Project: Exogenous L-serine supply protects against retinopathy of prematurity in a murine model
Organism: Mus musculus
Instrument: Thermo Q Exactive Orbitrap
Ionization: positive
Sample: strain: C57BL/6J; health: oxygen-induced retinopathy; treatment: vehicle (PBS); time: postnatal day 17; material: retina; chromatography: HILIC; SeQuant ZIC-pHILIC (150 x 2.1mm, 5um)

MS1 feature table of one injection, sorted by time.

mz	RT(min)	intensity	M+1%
179.106	3.39	2.6e4	-
267.034	3.39	2.4e4	-
141.091	3.39	2.3e4	-
87.056	3.42	2.0e5	-
112.087	3.42	1.8e5	-
84.056	3.42	1.5e5	-
140.082	3.42	1.3e5	-
114.066	3.42	1.3e5	-
100.051	3.42	1.0e5	-
126.066	3.42	1.0e5	-
145.013	3.42	9.9e4	-
127.086	3.42	5.9e4	-
154.097	3.42	4.9e4	-
151.097	3.42	4.6e4	-
185.117	3.42	4.1e4	-
147.012	3.42	3.9e4	-
169.072	3.42	3.6e4	-
195.087	3.42	3.5e4	-
315.300	3.42	2.9e4	-
757.620	3.42	2.7e4	-
109.065	3.42	2.7e4	-
288.216	3.44	2.2e5	-
192.887	3.44	2.1e5	-
326.843	3.44	1.9e5	-
221.897	3.44	7.0e4	-
210.898	3.44	5.9e4	-
196.884	3.44	5.3e4	-
283.818	3.44	3.0e4	-
235.978	3.44	2.4e4	-
190.057	3.44	2.2e4	-
121.966	3.47	2.6e5	-
194.885	3.47	1.7e5	-
176.073	3.47	1.5e5	-
120.011	3.47	1.4e5	-
130.966	3.47	1.2e5	-
123.964	3.47	9.9e4	-
219.899	3.47	7.8e4	-
145.979	3.47	6.2e4	-
132.964	3.47	5.7e4	-
413.777	3.47	5.0e4	-
212.896	3.47	4.3e4	-
146.947	3.47	3.9e4	-
415.775	3.47	3.9e4	-
234.911	3.47	3.4e4	-
411.779	3.47	3.1e4	-
147.977	3.47	2.5e4	-
151.032	3.47	2.4e4	-
111.092	3.49	1.4e5	-
332.242	3.49	1.1e5	13
371.314	3.49	9.3e4	-
225.947	3.49	8.8e4	-
732.607	3.49	7.3e4	-
224.094	3.49	5.7e4	-
777.560	3.49	5.0e4	-
306.093	3.49	4.8e4	-
838.560	3.49	4.0e4	-
103.076	3.49	3.0e4	-
146.060	3.49	2.8e4	-
745.592	3.49	2.6e4	-
156.101	3.49	2.4e4	-
125.060	3.49	2.3e4	-
384.976	3.49	2.2e4	-
793.555	3.51	2.3e5	-
195.056	3.51	6.0e4	-
265.978	3.51	3.9e4	-
198.148	3.51	3.7e4	-
135.101	3.51	3.4e4	-
359.873	3.53	3.4e4	-
217.154	3.53	3.4e4	-
361.872	3.53	3.3e4	-
289.219	3.53	3.2e4	-
811.666	3.53	3.2e4	-
812.543	3.53	2.8e4	-
140.107	3.53	2.8e4	-
748.583	3.53	2.2e4	-
266.105	3.55	1.2e5	-
130.086	3.55	9.6e4	-
146.081	3.55	8.6e4	-
197.988	3.55	7.0e4	-
357.102	3.55	5.8e4	-
172.096	3.55	5.3e4	-
753.561	3.55	3.2e4	-
97.992	3.55	2.2e4	-
768.552	3.57	1.9e5	43
120.081	3.57	6.7e4	-
344.227	3.57	5.5e4	-
838.630	3.57	5.2e4	-
229.914	3.57	5.2e4	-
274.935	3.57	4.4e4	-
419.314	3.57	4.0e4	-
815.633	3.57	3.9e4	-
759.636	3.57	3.8e4	-
179.127	3.57	3.4e4	-
400.895	3.57	3.2e4	-
265.157	3.57	3.2e4	-
116.071	3.57	3.1e4	-
774.599	3.57	2.9e4	-
327.200	3.57	2.4e4	-
156.138	3.60	1.7e5	10
332.963	3.60	1.1e5	-
123.092	3.60	5.8e4	-
764.605	3.60	5.6e4	-
265.164	3.60	3.1e4	-
785.651	3.60	3.0e4	-
341.304	3.60	2.5e4	-
146.948	3.60	2.3e4	-
223.044	3.62	7.0e4	-
168.993	3.62	5.8e4	-
837.614	3.62	2.6e4	-
190.057	3.62	2.2e4	-
814.630	3.64	6.7e4	-
183.988	3.64	6.0e4	-
791.623	3.64	5.4e4	-
348.133	3.64	3.1e4	-
268.045	3.64	2.4e4	-
763.602	3.66	2.1e5	-
662.570	3.66	9.4e4	55
106.065	3.66	4.2e4	-
778.572	3.66	3.1e4	-
109.011	3.66	2.8e4	-
313.272	3.66	2.3e4	-
125.090	3.66	2.2e4	-
331.949	3.68	1.3e5	-
199.983	3.68	9.7e4	-
240.967	3.68	5.9e4	-
752.557	3.68	5.9e4	-
137.021	3.68	5.4e4	-
333.947	3.68	5.3e4	-
207.004	3.68	2.7e4	-
208.096	3.68	2.6e4	-
135.013	3.68	2.4e4	-
505.934	3.68	2.3e4	-
181.972	3.71	1.3e5	-
145.014	3.71	4.4e4	-
195.112	3.71	3.4e4	-
192.122	3.73	2.0e5	8
238.969	3.73	1.5e5	-
476.899	3.73	1.3e5	-
135.993	3.73	6.9e4	-
478.896	3.73	6.5e4	-
300.201	3.73	6.1e4	-
332.957	3.73	5.2e4	-
459.872	3.73	5.1e4	-
461.870	3.73	3.0e4	-
718.537	3.73	2.5e4	-
137.018	3.73	2.3e4	-
255.064	3.75	9.0e4	20
183.004	3.75	5.9e4	-
814.685	3.75	2.9e4	-
129.102	3.75	2.8e4	-
204.122	3.75	2.8e4	-
286.200	3.75	2.7e4	-
166.086	3.75	2.7e4	-
334.955	3.75	2.4e4	-
326.843	3.75	2.3e4	-
75.056	3.77	9.2e4	-
283.174	3.77	6.9e4	-
80.050	3.79	2.2e5	7
135.992	3.79	6.5e4	-
181.025	3.81	9.6e4	-
144.951	3.81	4.0e4	-
108.056	3.83	6.2e4	-
120.056	3.85	7.7e4	-
239.148	3.87	1.9e5	-
192.159	3.87	5.0e4	-
256.174	3.87	3.9e4	-
504.930	3.90	1.2e5	-
506.928	3.90	6.5e4	-
813.682	3.90	5.1e4	-
192.887	3.90	4.2e4	-
481.854	3.90	2.3e4	-
190.053	3.92	2.2e4	-
156.076	3.94	2.9e4	-
299.093	3.94	2.3e4	-
75.056	3.98	9.5e4	-
114.066	3.98	8.2e4	-
174.021	3.98	6.3e4	-
89.035	3.98	4.2e4	-
128.082	3.98	3.4e4	-
153.077	3.98	2.9e4	-
100.040	3.98	2.4e4	-
240.151	3.98	2.2e4	-
139.135	4.00	6.8e4	-
96.081	4.00	4.8e4	-
812.609	4.03	2.7e4	-
284.294	4.05	1.4e5	-
325.995	4.05	1.0e5	-
327.994	4.05	4.2e4	-
389.957	4.05	3.1e4	-
364.105	4.07	4.6e4	-
250.987	4.09	5.5e4	-
227.175	4.11	3.1e4	-
268.103	4.11	2.5e4	-
360.017	4.11	2.3e4	-
166.065	4.14	2.4e4	-
109.076	4.16	1.2e5	-
285.297	4.18	2.9e4	-
464.993	4.20	2.0e5	14
296.978	4.20	1.3e5	8
324.036	4.20	6.1e4	-
203.138	4.20	3.8e4	-
134.060	4.20	2.6e4	-
191.989	4.22	4.6e4	-
110.071	4.33	1.4e5	-
84.056	4.33	1.3e5	-
73.077	4.33	1.3e5	-
75.056	4.33	1.3e5	-
112.087	4.33	1.2e5	-
140.081	4.33	1.1e5	-
114.066	4.33	9.9e4	-
122.071	4.33	8.9e4	-
137.082	4.33	8.9e4	-
87.056	4.33	8.7e4	-
117.066	4.33	7.8e4	-
113.071	4.33	7.0e4	-
100.051	4.33	6.9e4	-
156.076	4.33	6.1e4	-
91.051	4.33	5.7e4	-
128.082	4.33	5.0e4	-
89.071	4.33	4.8e4	-
103.050	4.33	4.7e4	-
123.066	4.33	4.0e4	-
170.092	4.33	3.8e4	-
142.061	4.33	3.5e4	-
153.077	4.33	3.5e4	-
154.097	4.33	3.5e4	-
99.067	4.33	3.4e4	-
116.082	4.33	3.4e4	-
179.092	4.33	3.4e4	-
167.092	4.33	3.2e4	-
155.092	4.33	2.8e4	-
129.066	4.33	2.8e4	-
115.050	4.33	2.5e4	-
115.087	4.33	2.5e4	-
149.082	4.33	2.4e4	-
88.051	4.35	7.5e4	-
102.066	4.35	7.5e4	-
126.066	4.35	6.2e4	-
89.035	4.35	6.1e4	-
111.055	4.35	5.3e4	-
141.077	4.35	4.0e4	-
131.081	4.35	2.5e4	-
146.063	4.37	3.8e4	-
162.058	4.39	2.6e5	-
129.056	4.39	5.9e4	-
219.079	4.41	6.1e4	-
229.050	4.41	4.8e4	-
466.990	4.44	1.1e5	-
86.097	4.44	1.0e5	-
234.019	4.46	7.1e4	-
199.008	4.46	2.5e4	-
86.060	4.50	1.1e5	-
298.976	4.50	6.1e4	-
148.042	4.50	3.0e4	-
787.666	4.50	2.9e4	-
211.097	4.52	1.2e5	-
323.044	4.52	9.0e4	-
110.060	4.52	2.6e4	-
187.126	4.52	2.5e4	-
493.024	4.54	7.5e4	-
311.983	4.54	6.1e4	-
78.356	4.54	3.4e4	-
236.018	4.54	3.0e4	-
79.042	4.56	2.2e5	-
117.066	4.56	6.6e4	-
128.107	4.56	6.0e4	-
78.034	4.56	5.4e4	-
102.066	4.56	4.7e4	-
827.645	4.56	3.7e4	-
78.327	4.56	2.8e4	-
349.073	4.56	2.7e4	-
91.205	4.56	2.5e4	-
105.045	4.58	1.3e5	-
251.096	4.58	1.1e5	-
168.122	4.58	6.9e4	-
495.021	4.58	4.6e4	-
151.122	4.58	3.7e4	-
115.538	4.58	3.4e4	-
115.123	4.58	2.9e4	-
462.149	4.58	2.8e4	-
84.513	4.58	2.2e4	-
206.138	4.61	8.4e4	-
84.678	4.61	6.9e4	-
78.357	4.61	6.5e4	-
78.358	4.61	5.0e4	-
133.996	4.61	4.7e4	-
100.646	4.61	4.3e4	-
221.821	4.61	4.3e4	-
462.154	4.61	3.8e4	-
84.678	4.61	3.5e4	-
303.920	4.61	3.5e4	-
279.573	4.61	3.1e4	-
187.152	4.61	3.0e4	-
570.014	4.61	3.0e4	-
236.915	4.61	2.6e4	-
78.388	4.61	2.4e4	-
226.003	4.63	1.3e5	-
122.676	4.63	6.9e4	-
78.034	4.63	6.8e4	-
123.435	4.63	6.7e4	-
69.893	4.63	5.4e4	-
147.055	4.63	5.0e4	-
78.327	4.63	3.8e4	-
115.537	4.63	3.7e4	-
88.459	4.63	3.7e4	-
629.045	4.63	3.6e4	-
157.260	4.63	3.4e4	-
905.820	4.63	3.3e4	-
123.431	4.63	2.9e4	-
69.867	4.63	2.9e4	-
226.454	4.63	2.8e4	-
106.029	4.63	2.7e4	-
82.334	4.63	2.3e4	-
93.896	4.63	2.2e4	-
79.042	4.65	2.2e5	-
232.008	4.65	6.6e4	-
234.006	4.65	4.5e4	-
88.458	4.65	4.4e4	-
122.047	4.67	8.6e4	-
118.086	4.67	4.9e4	-
340.393	4.67	4.4e4	-
157.258	4.67	3.7e4	-
113.107	4.67	3.5e4	-
122.681	4.67	3.2e4	-
88.399	4.67	3.2e4	-
69.892	4.67	3.1e4	-
78.759	4.67	2.8e4	-
87.268	4.67	2.7e4	-
91.686	4.67	2.7e4	-
84.640	4.67	2.7e4	-
89.785	4.67	2.6e4	-
322.846	4.67	2.4e4	-
124.033	4.69	1.1e5	-
103.956	4.69	1.1e5	-
205.063	4.69	1.0e5	-
78.034	4.69	6.6e4	-
95.061	4.69	5.0e4	-
69.894	4.69	4.3e4	-
88.459	4.69	3.9e4	-
683.981	4.69	3.1e4	-
115.482	4.69	2.7e4	-
97.048	4.69	2.7e4	-
130.966	4.71	5.5e4	-
228.001	4.71	5.4e4	-
204.068	4.71	3.5e4	-
84.513	4.71	2.6e4	-
69.867	4.71	2.2e4	-
88.857	4.71	2.2e4	-
78.358	4.73	5.0e4	-
574.730	4.73	3.9e4	-
152.099	4.73	3.0e4	-
277.117	4.73	2.2e4	-
89.060	4.75	7.5e4	-
84.677	4.75	4.3e4	-
100.647	4.75	3.4e4	-
790.621	4.77	4.4e4	-
69.893	4.77	3.7e4	-
330.226	4.77	3.5e4	-
107.070	4.77	2.6e4	-
285.297	4.79	3.4e4	-
265.079	4.79	2.6e4	-
155.070	4.79	2.3e4	-
83.050	4.79	2.2e4	-
149.059	4.79	2.2e4	-
97.040	4.81	6.1e4	-
192.068	4.81	5.2e4	-
194.885	4.81	3.3e4	-
145.979	4.81	2.9e4	-
75.056	4.83	1.4e5	-
85.040	4.83	7.2e4	-
138.066	4.83	5.4e4	-
153.077	4.83	3.2e4	-
72.045	4.83	2.9e4	-
112.087	4.85	1.2e5	-
140.081	4.85	1.2e5	-
73.077	4.85	1.1e5	-
237.910	4.85	1.1e5	-
114.066	4.85	1.0e5	-
88.051	4.85	9.7e4	-
89.035	4.85	9.1e4	-
102.066	4.85	9.1e4	-
87.056	4.85	8.5e4	-
117.066	4.85	7.8e4	-
137.082	4.85	6.9e4	-
100.051	4.85	6.6e4	-
91.051	4.85	6.5e4	-
89.071	4.85	6.4e4	-
126.066	4.85	6.3e4	-
176.037	4.85	5.4e4	-
128.082	4.85	5.1e4	-
156.076	4.85	4.8e4	-
115.050	4.85	4.8e4	-
130.061	4.85	4.6e4	-
141.077	4.85	4.4e4	-
167.092	4.85	3.9e4	-
142.061	4.85	3.6e4	-
226.052	4.85	3.5e4	-
170.092	4.85	3.5e4	-
129.066	4.85	3.2e4	-
154.097	4.85	3.2e4	-
